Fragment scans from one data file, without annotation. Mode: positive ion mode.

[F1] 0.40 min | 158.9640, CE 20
90.9767 100

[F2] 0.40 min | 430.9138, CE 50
90.9764 100
158.9639 4

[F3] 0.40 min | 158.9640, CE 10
90.9767 100

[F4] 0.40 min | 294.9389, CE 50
62.9816 2
70.0650 1
90.9765 100

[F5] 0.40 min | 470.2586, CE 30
149.0686 1
163.1078 1
167.0790 1
226.1163 3
293.1583 2
311.1694 17
312.1728 1
326.1684 2
367.1951 1
385.2056 36
386.2088 3
439.2164 1
452.2477 1
470.2583 100

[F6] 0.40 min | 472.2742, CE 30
64.9776 1
200.0408 3
295.1741 2
311.1698 1
312.1737 1
313.1847 32
314.1880 2
326.1687 1
344.1789 2
385.2061 1
386.2089 3
387.2111 1
441.2318 1
472.2739 100

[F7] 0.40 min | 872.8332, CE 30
90.9766 33
158.9640 33
226.9514 100
227.9547 3
294.9389 4
327.0516 2
328.0549 1
362.9263 27
363.9297 1
430.9138 24
431.9174 1
498.9015 5
566.8890 2

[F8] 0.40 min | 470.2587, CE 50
108.0422 10
136.0734 11
149.0686 8
152.0683 12
167.0793 9
208.1058 10
226.1163 100
242.1000 10
293.1585 13
310.1738 27
311.1576 63
311.1706 35
354.1635 8
385.2057 49

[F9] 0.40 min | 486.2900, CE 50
140.0682 1
165.0999 3
167.0793 2
183.1105 4
185.0897 18
309.1896 5
310.1738 3
313.1369 3
326.1687 1
327.2002 100
328.2035 9
344.1791 13
455.2477 4
486.2896 9

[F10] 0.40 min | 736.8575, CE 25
90.9752 23
158.9627 28
226.9504 100
227.9537 3
294.9379 6
327.0506 2
328.0542 2
362.9255 34
363.9289 2
430.9130 36
431.9166 2
498.9007 10
566.8882 7
634.8752 3

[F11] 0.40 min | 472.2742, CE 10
336.0161 1
336.9271 1
472.2737 100

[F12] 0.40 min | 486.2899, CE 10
485.2783 1
486.2340 5
486.2898 100

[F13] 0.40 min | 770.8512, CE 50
90.9760 100
158.9635 92
159.9668 1
226.9510 59
227.9542 1

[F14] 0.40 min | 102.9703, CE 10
56.9650 2
61.0075 4
70.0128 8
79.0181 2
84.0121 4
84.9599 100
102.9705 11

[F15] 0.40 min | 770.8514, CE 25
90.9760 4
158.9635 7
226.9510 100
227.9542 2
294.9385 9
362.9260 60
363.9294 2
430.9135 33
431.9171 1
498.9011 3

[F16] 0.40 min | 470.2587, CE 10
470.2585 100

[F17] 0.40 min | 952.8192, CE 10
90.9767 11
158.9640 21
226.9515 100
242.9255 9
362.9265 19
408.9190 11
430.9137 48
498.9017 10
544.8942 13
566.8889 13
612.8809 11
680.8680 27
748.8563 16
816.8422 16

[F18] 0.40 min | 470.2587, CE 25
163.1078 1
311.1691 5
326.1690 1
385.2057 10
386.2087 1
470.2584 100

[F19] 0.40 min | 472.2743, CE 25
200.0408 1
200.9524 2
295.1742 1
313.1847 8
386.2090 1
472.2739 100

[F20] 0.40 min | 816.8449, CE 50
90.9771 100
135.0032 1
158.9644 20
191.0771 1
204.9574 16
205.0928 2
205.9584 1
226.9518 2
272.9446 4

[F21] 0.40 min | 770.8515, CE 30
90.9760 5
158.9635 9
226.9510 100
227.9541 2
294.9386 5
362.9260 21
430.9136 6

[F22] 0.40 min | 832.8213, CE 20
90.9756 2
158.9631 3
226.9506 11
242.9246 1
288.9212 20
356.9086 8
362.9257 3
424.8961 100
425.8994 3
430.9132 2
492.8837 37
493.8873 1
560.8712 21
628.8588 6

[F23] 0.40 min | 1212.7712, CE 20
90.9770 15
158.9644 23
191.0772 1
226.9518 100
227.9553 3
242.9257 2
294.9392 2
362.9265 17
430.9139 12
498.9011 2
566.8887 1

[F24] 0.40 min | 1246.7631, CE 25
90.9771 25
158.9644 31
226.9518 100
227.9551 3
294.9391 2
362.9266 25
363.9304 1
430.9139 35
431.9178 1
498.9016 9
566.8888 6
634.8764 2
702.8638 1

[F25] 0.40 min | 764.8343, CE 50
90.9756 72
106.9496 1
158.9632 8
220.9338 100
221.9373 2
226.9507 2
288.9214 50
289.9250 1
350.8919 1

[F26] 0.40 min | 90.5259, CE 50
55.9344 5
56.0495 4
56.9650 100
57.0573 3
62.9819 26
63.0230 3
65.0387 15
70.0652 6
72.0808 14
72.9373 17

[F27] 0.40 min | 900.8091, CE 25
90.9747 3
158.9622 4
226.9498 14
242.9237 2
288.9204 38
356.9079 18
362.9249 3
424.8954 100
425.8988 3
430.9125 2
492.8831 26
560.8707 10
628.8585 2

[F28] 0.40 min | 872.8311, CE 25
90.9768 25
158.9643 31
226.9517 100
227.9550 3
242.9258 2
294.9393 5
362.9267 27
363.9303 1
430.9142 29
431.9178 2
498.9016 11
566.8890 10
634.8767 6
702.8641 3

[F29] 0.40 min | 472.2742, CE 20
200.0408 1
200.9523 1
313.1846 2
472.2738 100

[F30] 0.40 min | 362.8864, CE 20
90.9761 69
158.9637 100
159.9671 1
214.9174 6
226.9513 43
232.9280 34
250.9387 16
344.8754 2
362.8859 4

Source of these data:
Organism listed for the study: Homo sapiens
Dataset: Recurrent unidentified spectra of human plasma (consensus spectra)
